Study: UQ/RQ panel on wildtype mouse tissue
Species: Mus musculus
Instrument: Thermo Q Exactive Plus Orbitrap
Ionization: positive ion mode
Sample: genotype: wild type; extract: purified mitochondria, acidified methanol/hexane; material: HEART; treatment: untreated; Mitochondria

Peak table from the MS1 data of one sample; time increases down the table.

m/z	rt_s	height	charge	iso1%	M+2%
909.681	259	3.7e4	-	-	-
792.549	259	3.7e4	-	-	-
611.355	259	3.5e4	-	-	-
773.589	259	3.3e4	-	-	-
630.501	259	3.2e4	-	-	-
819.594	259	2.7e4	-	-	-
826.664	259	2.7e4	-	-	-
688.405	259	2.6e4	-	-	-
710.595	259	2.6e4	-	-	-
680.581	259	2.5e4	-	-	-
939.709	259	2.4e4	-	-	-
989.699	259	2.4e4	-	-	-
818.601	259	2.3e4	-	-	-
646.490	259	2.1e4	-	-	-
984.752	259	1.9e4	-	-	-
781.639	259	1.7e4	-	-	-
723.039	259	1.5e4	-	-	-
698.024	259	1.5e4	-	-	-
649.420	260	5.6e4	-	-	-
707.465	260	5.5e4	-	-	-
663.013	260	4.5e4	-	-	-
622.548	260	3.8e4	-	-	-
873.637	260	3.3e4	1	84	59
670.529	260	3.2e4	-	-	-
799.613	260	3.2e4	-	-	-
685.536	260	3.2e4	-	-	-
755.561	260	3.2e4	2	57	-
912.708	260	3.1e4	1	71	-
618.485	260	2.9e4	-	-	-
813.626	260	2.9e4	-	-	-
908.683	260	2.8e4	-	-	-
654.577	260	2.7e4	-	-	-
791.539	260	2.6e4	-	-	-
649.532	260	2.2e4	-	-	-
911.695	260	2.1e4	-	-	-
957.722	260	2.0e4	-	-	-
915.671	260	2.0e4	-	-	-
659.520	260	4.1e4	-	-	-
814.633	260	3.4e4	-	-	-
874.627	260	2.3e4	1	83	-
610.527	260	2.3e4	-	-	-
751.060	260	1.8e4	1	77	-
623.541	260	1.8e4	-	-	-
854.691	260	1.8e4	-	-	-
890.650	260	1.7e4	-	-	-
923.626	260	1.5e4	-	-	-
642.212	261	5.3e4	-	-	-
761.570	261	4.2e4	-	-	-
830.623	261	4.0e4	-	-	-
721.487	261	3.5e4	-	-	-
650.556	261	3.4e4	1	62	-
743.581	261	3.2e4	-	-	-
723.500	261	2.9e4	-	-	-
848.644	261	2.6e4	-	-	-
940.745	261	2.5e4	-	-	-
766.646	261	2.3e4	-	-	-
639.579	261	2.3e4	-	-	-
856.674	261	2.1e4	-	-	-
942.733	261	2.0e4	-	-	-
946.731	261	2.0e4	-	-	-
750.074	261	5.7e4	-	-	-
896.713	261	4.8e4	-	-	-
666.595	261	4.8e4	1	39	-
829.618	261	3.9e4	-	-	-
810.567	261	3.8e4	-	-	-
820.600	261	3.3e4	-	-	-
687.388	261	3.3e4	-	-	-
797.523	261	3.3e4	-	-	-
768.531	261	3.3e4	-	-	-
861.499	261	3.2e4	-	-	-
754.516	261	3.2e4	-	-	-
869.702	261	3.0e4	-	-	-
793.561	261	2.8e4	-	-	-
892.684	261	2.6e4	-	-	-
930.700	261	2.5e4	-	-	-
821.615	261	2.4e4	-	-	-
612.361	261	2.2e4	-	-	-
738.506	261	2.2e4	-	-	-
936.716	261	2.0e4	-	-	-
765.523	261	1.9e4	-	-	-
933.689	261	1.9e4	-	-	-
769.615	261	1.7e4	-	-	-
775.449	261	1.6e4	-	-	-
770.616	262	2.9e4	-	-	-
810.552	262	2.8e4	-	-	-
803.599	262	2.7e4	-	-	-
604.525	262	2.7e4	-	-	-
704.526	262	2.5e4	-	-	-
635.454	262	2.3e4	-	-	-
907.653	262	2.1e4	-	-	-
825.677	262	2.1e4	-	-	-
905.660	262	2.0e4	-	-	-
840.559	262	2.0e4	-	-	-
951.665	262	1.9e4	-	-	-
627.502	262	1.8e4	-	-	-
847.612	262	1.8e4	-	-	-
780.081	262	1.6e4	-	-	-
655.494	263	2.6e4	-	-	-
801.618	263	2.5e4	-	-	-
684.542	263	5.0e4	-	-	-
729.570	263	2.5e4	-	-	-
606.531	263	2.4e4	-	-	-
763.568	263	2.1e4	-	-	-
743.069	263	1.9e4	-	-	-
733.424	263	1.8e4	-	-	-
975.729	263	1.8e4	-	-	-
973.713	263	1.7e4	-	-	-
733.551	264	4.5e4	-	-	-
815.621	264	4.2e4	-	-	-
636.564	264	3.9e4	-	-	-
698.547	264	3.7e4	2	67	-
758.588	264	3.2e4	-	-	-
609.568	264	2.8e4	-	-	-
805.600	264	1.8e4	-	-	-
711.559	265	2.4e4	-	-	-
677.235	265	1.8e4	-	-	-
877.658	265	1.6e4	-	-	-
697.445	265	3.6e4	-	-	-
904.692	265	2.3e4	-	-	-
870.701	265	1.7e4	-	-	-
657.515	266	5.2e4	-	-	-
922.697	266	5.1e4	-	-	-
801.603	266	4.0e4	-	-	-
722.620	266	3.8e4	-	-	-
770.623	266	3.7e4	-	-	-
717.552	266	3.7e4	-	-	-
654.526	266	3.1e4	-	-	-
766.664	266	3.0e4	-	-	-
738.638	266	2.9e4	-	-	-
701.413	266	2.9e4	1	38	-
887.665	266	2.8e4	-	-	-
871.697	266	2.5e4	-	-	-
853.697	266	2.2e4	-	-	-
910.704	266	2.1e4	-	-	-
919.728	266	2.1e4	-	-	-
655.017	266	2.0e4	-	-	-
637.577	266	1.9e4	-	-	-
833.596	266	1.9e4	-	-	-
932.686	266	1.7e4	-	-	-
627.514	266	1.7e4	-	-	-
962.710	266	1.7e4	-	-	-
635.549	266	1.6e4	-	-	-
895.174	266	1.6e4	-	-	-
967.676	266	1.6e4	-	-	-
703.564	266	3.8e4	-	-	-
632.639	266	3.7e4	-	-	-
895.724	266	3.7e4	-	-	-
685.552	266	3.6e4	-	-	-
923.195	266	2.5e4	-	-	-
879.580	266	2.5e4	-	-	-
885.685	266	2.4e4	-	-	-
883.708	266	2.4e4	-	-	-
679.589	266	2.2e4	-	-	-
915.690	266	1.6e4	-	-	-
923.717	267	2.9e4	-	-	-
793.541	267	2.9e4	-	-	-
731.419	267	2.4e4	-	-	-
951.699	267	2.3e4	-	-	-
952.744	267	2.2e4	1	85	-
911.707	267	2.1e4	-	-	-
863.614	267	2.1e4	-	-	-
941.742	267	2.0e4	-	-	-
909.708	267	2.0e4	-	-	-
938.739	267	1.7e4	-	-	-
619.533	267	1.5e4	-	-	-
712.048	267	1.5e4	-	-	-
838.701	268	4.3e4	-	-	-
699.408	268	3.9e4	-	-	-
702.528	268	3.5e4	-	-	-
676.526	268	3.3e4	2	62	-
704.602	268	2.4e4	-	-	-
776.564	268	2.3e4	-	-	-
976.728	268	1.8e4	-	-	-
669.415	268	4.9e4	-	-	-
689.522	268	4.8e4	-	-	-
736.628	268	4.2e4	-	-	-
971.763	268	2.3e4	-	-	-
854.577	268	1.7e4	-	-	-
690.036	268	1.6e4	-	-	-
692.610	269	3.6e4	-	-	-
667.528	269	2.4e4	-	-	-
723.627	269	1.6e4	-	-	-
645.503	269	4.4e4	-	-	-
683.533	269	3.2e4	-	-	-
713.065	269	2.5e4	-	-	-
744.449	270	4.8e4	-	-	-
675.512	270	3.1e4	-	-	-
856.241	270	2.3e4	-	-	-
762.652	270	2.1e4	-	-	-
735.075	270	1.9e4	-	-	-
678.595	271	5.6e4	1	57	-
864.710	271	5.2e4	-	-	-
767.513	271	4.0e4	-	-	-
631.550	271	3.7e4	-	-	-
850.706	271	3.2e4	-	-	-
739.629	271	2.7e4	-	-	-
613.514	271	2.6e4	-	-	-
718.620	271	2.5e4	-	-	-
945.715	271	2.4e4	-	-	-
965.712	271	1.8e4	-	-	-
696.636	271	5.8e4	-	-	-
826.676	271	4.9e4	1	72	-
796.691	271	4.7e4	-	-	-
825.669	271	4.6e4	-	-	-
717.422	271	4.5e4	-	-	-
810.692	271	4.3e4	-	-	-
859.684	271	3.9e4	-	-	-
674.511	271	3.9e4	-	-	-
768.667	271	3.8e4	-	-	-
763.535	271	3.6e4	1	51	-
840.705	271	3.6e4	-	-	-
874.620	271	3.5e4	-	-	-
653.611	271	3.4e4	-	-	-
669.618	271	2.1e4	-	-	-
709.262	271	1.6e4	-	-	-
763.670	271	1.6e4	-	-	-
907.850	272	5.6e4	-	-	-
618.519	272	4.9e4	-	-	-
606.556	272	4.8e4	-	-	-
727.601	272	4.7e4	-	-	-
843.659	272	4.6e4	-	-	-
677.242	272	4.4e4	-	-	-
620.540	272	3.9e4	-	-	-
776.576	272	3.9e4	-	-	-
885.695	272	3.7e4	-	-	-
801.666	272	3.6e4	-	-	-
750.528	272	3.4e4	-	-	-
626.593	272	3.4e4	-	-	-
982.753	272	3.3e4	-	-	-
825.684	272	3.2e4	-	-	-
994.762	272	3.1e4	-	-	-
783.663	272	3.1e4	-	-	-
669.535	272	3.0e4	-	-	-
739.648	272	3.0e4	-	-	-
647.579	272	2.5e4	-	-	-
630.535	272	2.4e4	-	-	-
906.694	272	2.3e4	-	-	-
989.724	272	2.2e4	-	-	-
704.513	272	2.2e4	-	-	-
877.641	272	2.0e4	-	-	-
851.570	272	2.0e4	-	-	-
879.765	272	1.9e4	-	-	-
748.654	272	1.6e4	-	-	-
729.242	273	5.7e4	1	57	35
785.620	273	5.7e4	-	-	-
815.660	273	5.4e4	-	-	-
742.598	273	5.4e4	-	-	-
726.594	273	5.1e4	-	-	-
829.643	273	5.0e4	-	-	-
755.625	273	4.8e4	-	-	-
894.744	273	4.7e4	-	-	-
946.759	273	4.5e4	-	-	-
619.534	273	4.5e4	-	-	-
976.754	273	4.4e4	1	54	-
944.725	273	4.3e4	-	-	-
846.617	273	4.2e4	1	65	-
915.719	273	4.1e4	-	-	-
996.793	273	4.1e4	1	54	52
801.647	273	4.1e4	-	-	-
703.597	273	4.1e4	-	-	-
913.706	273	3.9e4	-	-	-
943.728	273	3.8e4	-	-	-
974.750	273	3.8e4	-	-	-
984.733	273	3.4e4	-	-	-
986.756	273	3.4e4	-	-	-
737.527	273	3.4e4	-	-	-
819.597	273	3.3e4	-	-	-
973.741	273	3.2e4	-	-	-
970.750	273	3.2e4	1	92	-
966.771	273	3.1e4	-	-	-
616.456	273	3.1e4	-	-	-
723.655	273	3.1e4	-	-	-
849.604	273	3.0e4	-	-	-
988.753	273	3.0e4	-	-	-
873.654	273	2.9e4	-	-	-
933.695	273	2.9e4	-	-	-
677.594	273	2.8e4	-	-	-
990.747	273	2.8e4	-	-	-
927.750	273	2.7e4	-	-	-
818.474	273	2.6e4	-	-	-
987.743	273	2.5e4	-	-	-
934.729	273	2.2e4	-	-	-
670.412	273	1.7e4	-	-	-
761.257	273	1.6e4	-	-	-
910.756	273	5.7e4	-	-	-
718.548	273	5.4e4	-	-	-
699.603	273	5.3e4	-	-	-
871.718	273	5.1e4	-	-	-
622.580	273	5.1e4	-	-	-
664.598	273	4.6e4	-	-	-
880.740	273	4.2e4	-	-	-
917.693	273	4.1e4	-	-	-
657.554	273	4.0e4	-	-	-
741.610	273	4.0e4	-	-	-
911.743	273	4.0e4	-	-	-
893.727	273	3.9e4	-	-	-
776.661	273	3.8e4	-	-	-
623.584	273	3.7e4	-	-	-
924.763	273	3.7e4	-	-	-
670.557	273	3.5e4	-	-	-
930.719	273	3.3e4	-	-	-
698.612	273	3.1e4	-	-	-
929.733	273	3.0e4	-	-	-
767.654	273	3.0e4	-	-	-
884.713	273	2.9e4	-	-	-
671.565	273	2.9e4	-	-	-
912.724	273	2.9e4	-	-	-
821.731	273	2.7e4	-	-	-
735.642	273	2.6e4	-	-	-
877.804	273	2.6e4	-	-	-
779.678	273	2.4e4	-	-	-
935.737	273	2.3e4	-	-	-
645.572	273	2.2e4	-	-	-
754.637	274	5.7e4	-	-	-
870.709	274	5.7e4	-	-	-
696.611	274	5.6e4	-	-	-
666.624	274	4.9e4	-	-	-
648.583	274	4.9e4	1	68	-
640.589	274	4.6e4	-	-	-
743.612	274	4.1e4	-	-	-
657.547	274	4.0e4	-	-	-
892.749	274	3.8e4	-	-	-
697.215	274	3.5e4	-	-	-
956.846	274	3.3e4	-	-	-
855.713	274	3.3e4	-	-	-
821.714	274	2.8e4	-	-	-
690.520	274	2.7e4	-	-	-
931.698	274	2.5e4	-	-	-
711.631	274	2.5e4	-	-	-
725.642	274	2.0e4	-	-	-
704.620	274	1.9e4	-	-	-
705.628	274	1.8e4	-	-	-
834.730	274	4.0e4	-	-	-
733.534	274	3.6e4	-	-	-
668.518	274	3.4e4	-	-	-
674.594	274	2.9e4	-	-	-
879.602	274	2.4e4	-	-	-
653.618	274	2.2e4	-	-	-
701.425	275	5.5e4	-	-	-
655.386	275	2.2e4	-	-	-
861.500	275	2.0e4	-	-	-
731.426	275	1.6e4	-	-	-
723.497	276	5.2e4	-	-	-
718.527	276	4.8e4	-	-	-
746.547	276	2.7e4	-	-	-
860.677	276	2.7e4	-	-	-
887.695	276	2.4e4	-	-	-
941.824	276	2.8e4	-	-	-
934.747	276	2.7e4	-	-	-
755.635	276	2.7e4	-	-	-
646.519	276	1.5e4	-	-	-
812.639	277	4.9e4	-	-	-
663.587	277	4.6e4	-	-	-
909.735	277	3.5e4	-	-	-
713.450	277	3.3e4	-	-	-
924.785	277	3.1e4	1	75	-
611.461	277	3.1e4	-	-	-
732.518	277	2.3e4	-	-	-
929.713	277	2.2e4	-	-	-
883.700	277	1.9e4	-	-	-
699.213	277	1.6e4	-	-	-
655.569	277	1.5e4	-	-	-
643.526	277	3.2e4	-	-	-
627.543	277	1.6e4	-	-	-
650.617	278	4.2e4	1	51	-
832.633	278	3.2e4	-	-	-
790.679	278	3.1e4	-	-	-
671.583	278	2.9e4	-	-	-
768.643	278	1.9e4	-	-	-
950.799	278	1.8e4	-	-	-
698.216	278	1.8e4	-	-	-
642.514	279	5.2e4	-	-	-
666.635	279	4.1e4	-	-	-
927.767	279	3.5e4	-	-	-
936.755	279	3.5e4	-	-	-
630.553	279	3.2e4	-	-	-
818.462	279	3.1e4	-	-	-
782.669	279	2.7e4	-	-	-
818.608	279	2.5e4	-	-	-
673.595	279	1.9e4	-	-	-
725.244	279	1.7e4	-	-	-
698.583	279	1.6e4	-	-	-
926.790	279	4.6e4	-	-	-
863.617	279	3.9e4	-	-	-
615.492	279	3.8e4	-	-	-
631.561	279	3.6e4	-	-	-
913.714	279	3.2e4	-	-	-
742.624	279	2.9e4	-	-	-
937.740	279	2.8e4	-	-	-
902.689	279	2.7e4	-	-	-
817.607	279	2.7e4	-	-	-
804.700	279	2.5e4	-	-	-
748.539	280	5.3e4	-	-	-
621.433	280	5.0e4	-	-	-
746.668	280	4.7e4	1	42	-
600.465	280	4.2e4	-	-	-
629.561	280	3.8e4	-	-	-
632.633	280	3.0e4	-	-	-
911.715	280	2.6e4	-	-	-
749.527	280	2.2e4	-	-	-
